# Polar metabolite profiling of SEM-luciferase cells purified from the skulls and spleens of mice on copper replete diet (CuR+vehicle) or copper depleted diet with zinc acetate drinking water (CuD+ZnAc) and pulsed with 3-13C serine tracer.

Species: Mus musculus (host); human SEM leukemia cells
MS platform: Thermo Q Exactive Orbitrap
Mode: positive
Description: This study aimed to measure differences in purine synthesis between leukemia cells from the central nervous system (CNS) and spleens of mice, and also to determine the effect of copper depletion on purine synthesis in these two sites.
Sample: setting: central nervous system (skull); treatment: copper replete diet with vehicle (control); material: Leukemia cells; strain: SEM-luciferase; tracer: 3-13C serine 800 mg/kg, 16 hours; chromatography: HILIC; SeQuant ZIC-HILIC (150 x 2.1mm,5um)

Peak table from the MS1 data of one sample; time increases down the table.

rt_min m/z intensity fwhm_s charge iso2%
7.74 240.095 6.7e5 13 - -
7.75 405.187 1.4e6 17 - -
7.75 91.713 6.1e5 10 - -
7.75 71.072 5.2e5 15 - -
7.75 283.101 4.9e5 14 - -
7.75 164.084 4.6e5 34 - -
7.77 71.073 8.8e5 14 - -
7.77 258.047 8.6e5 19 - -
7.77 94.062 7.6e5 6 - -
7.77 158.164 6.7e5 21 - -
7.77 217.126 5.8e5 13 - -
7.77 196.063 4.9e5 8 - -
7.77 680.447 4.5e5 25 - -
7.79 188.175 1.1e6 21 - -
7.79 257.069 7.5e5 19 - -
7.79 186.196 6.9e5 10 - -
7.79 367.047 6.4e5 23 - -
7.79 117.138 3.2e5 26 - -
7.81 251.118 1.1e6 16 - -
7.81 612.137 1.1e6 13 - -
7.81 111.055 8.6e5 39 - -
7.81 346.093 8.5e5 10 - -
7.81 687.114 8.2e5 17 - -
7.81 208.062 5.3e5 10 - -
7.81 117.113 4.4e5 7 - -
7.81 664.428 4.3e5 29 - -
7.81 589.106 3.1e5 6 - -
7.83 94.062 1.4e6 14 - -
7.83 688.080 7.6e5 8 - -
7.83 230.091 7.6e5 37 - -
7.83 787.572 6.4e5 17 - -
7.83 532.350 5.5e5 29 - -
7.83 412.368 4.9e5 18 - -
7.83 101.016 4.4e5 26 - -
7.83 143.994 4.2e5 8 - -
7.83 410.352 4.0e5 22 - -
7.83 394.331 3.8e5 16 - -
7.83 667.129 2.8e5 11 - -
7.85 284.097 1.5e6 22 - -
7.85 123.988 1.1e6 26 - -
